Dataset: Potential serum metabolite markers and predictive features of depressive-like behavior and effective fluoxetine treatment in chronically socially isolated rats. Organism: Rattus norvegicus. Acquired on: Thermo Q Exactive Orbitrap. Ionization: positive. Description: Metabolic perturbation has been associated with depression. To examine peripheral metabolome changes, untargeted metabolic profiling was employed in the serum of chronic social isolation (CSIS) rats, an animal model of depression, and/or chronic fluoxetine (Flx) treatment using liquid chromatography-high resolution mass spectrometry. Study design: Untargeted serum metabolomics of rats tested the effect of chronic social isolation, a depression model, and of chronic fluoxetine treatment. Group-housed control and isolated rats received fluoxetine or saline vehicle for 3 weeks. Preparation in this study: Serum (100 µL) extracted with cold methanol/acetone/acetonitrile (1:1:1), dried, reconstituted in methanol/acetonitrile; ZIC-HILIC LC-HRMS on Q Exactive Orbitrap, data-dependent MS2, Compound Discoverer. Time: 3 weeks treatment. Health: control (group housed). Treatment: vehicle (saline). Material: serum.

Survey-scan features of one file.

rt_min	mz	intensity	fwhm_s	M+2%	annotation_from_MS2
1.38	254.0570	8.2e6	14	-
1.38	205.0410	6.6e6	14	-	C12H10ClO+
1.38	177.0462	5.3e6	14	29	C11H10Cl+
1.38	163.0305	2.2e6	14	-
1.38	207.0380	2.0e6	14	-
1.38	210.1120	1.9e6	14	-	C11H16NO3+
1.38	179.0254	1.8e6	14	29
1.38	142.0774	1.7e6	14	-
1.44	267.1331	2.5e6	10	-	C13H19N2O4+
1.44	195.1224	2.4e6	14	-
1.49	265.0632	1.4e7	16	-	C12H13N2O3S+
1.49	239.1481	2.7e6	13	-
1.49	144.9818	2.6e6	13	-
1.55	118.0647	1.6e7	13	-
1.55	249.0683	1.3e7	13	-
1.55	146.0596	9.3e6	10	-
1.55	281.0579	7.7e6	13	-
1.55	81.0445	6.6e6	39	-	C4H5N2+
1.55	124.0582	4.6e6	10	-
1.55	162.0544	4.4e6	13	-
1.55	174.0544	4.2e6	13	-
1.55	124.0389	3.4e6	13	-
1.55	100.0754	3.1e6	20	-
1.55	344.2265	2.9e6	10	-
1.55	60.0445	1.8e6	13	-
1.60	251.0840	9.5e6	10	-
1.60	95.0602	2.6e6	121	-	C5H7N2+
1.60	388.2527	2.0e6	10	-
1.77	220.1174	7.0e6	10	-	pantothenic acid, C9H17NO5 [M+H]+
1.77	144.9817	1.7e6	20	-
1.82	83.0601	9.1e7	29	-
1.82	153.0654	5.2e7	10	-	C7H8N2O2 [M+H]+
1.82	386.1351	3.9e7	13	30
1.82	177.0653	2.4e7	10	1
1.82	154.0494	1.0e7	10	-	C7H8NO3+
1.82	136.0389	3.4e6	10	-	C7H6NO2+
1.88	100.0754	1.7e6	32	-
1.93	83.0602	8.7e7	42	-
1.98	206.0727	1.1e7	29	29
1.98	189.0461	5.8e6	29	29	C12H10Cl+
1.98	224.0716	4.9e6	29	37
1.98	224.0741	2.7e6	36	69
1.98	128.0617	2.3e6	29	15
1.98	224.0980	2.0e6	26	-
1.98	248.0829	1.9e6	29	29	C14H15ClNO+
2.04	224.0832	7.3e8	29	33	C12H15ClNO+
2.04	207.0567	1.9e8	29	31	C12H12ClO+
2.04	125.0150	7.8e7	29	29	C7H6Cl+
2.04	166.0414	7.8e7	29	30	C9H9ClN+
2.04	179.0618	4.9e7	29	31	C11H12Cl+
2.04	167.0448	7.5e6	29	32
2.04	163.0305	6.2e6	29	32	C10H8Cl+
2.04	185.1280	3.4e6	13	-	C9H17N2O2+
2.04	165.0462	3.3e6	29	-
2.04	151.0305	2.1e6	29	31	C9H8Cl+
2.09	165.0098	4.4e6	29	34
2.09	224.0922	4.0e6	23	7
2.09	224.0683	1.8e6	32	-
2.14	254.0934	1.7e7	23	29	C13H17ClNO2+
2.14	225.0811	3.3e6	26	-
2.14	151.0611	2.2e6	13	-
2.25	81.0446	6.2e6	20	-
2.36	83.0602	9.0e7	23	-
2.42	267.1155	2.1e7	13	4
2.42	81.0447	5.3e6	17	-
2.58	100.0755	2.2e6	30	-
2.64	251.1206	4.8e6	13	4	C13H19N2OS+
2.70	150.0581	9.6e6	14	4
2.70	86.0598	4.1e6	14	-
2.75	402.1306	1.6e7	13	31
2.81	400.1148	6.4e6	13	26
2.81	170.0808	3.5e6	13	-	C8H12NO3+
2.81	251.0842	2.0e6	10	-	C12H15N2O2S+
2.86	81.0446	5.0e6	20	-
2.86	162.0568	4.5e6	17	84	C6H12NO2S+
2.98	162.0580	8.8e7	13	4	C6H12NO2S+
2.98	166.0415	3.4e7	13	-
2.98	81.0446	4.4e6	16	-
3.03	166.0651	1.9e7	13	4
3.03	317.0614	7.3e6	13	-
3.03	126.0183	3.2e6	13	-
3.08	554.1529	3.1e6	13	35
3.08	238.0793	2.4e6	23	-
3.14	125.0150	6.5e7	19	31	C7H6Cl+
3.14	166.0415	5.5e7	13	32	C9H9ClN+
3.14	179.0618	2.7e7	19	32	C11H12Cl+
3.14	238.1115	1.4e7	19	71
3.14	238.1089	8.9e6	19	109
3.14	238.0826	4.4e6	19	-
3.14	189.0462	3.9e6	19	38	C12H10Cl+
3.14	165.0099	3.8e6	19	29
3.14	165.0462	3.1e6	19	-
3.14	128.0618	2.6e6	20	11
3.14	151.0305	2.0e6	23	21	C9H8Cl+
3.19	238.0989	1.7e9	19	32
3.19	207.0567	6.5e7	19	30	C12H12ClO+
3.19	220.0883	2.3e7	19	30	C13H15ClN+
3.19	239.0969	7.9e6	19	-
3.19	163.0305	5.2e6	19	31	C10H8Cl+
3.19	152.0258	4.1e6	23	41
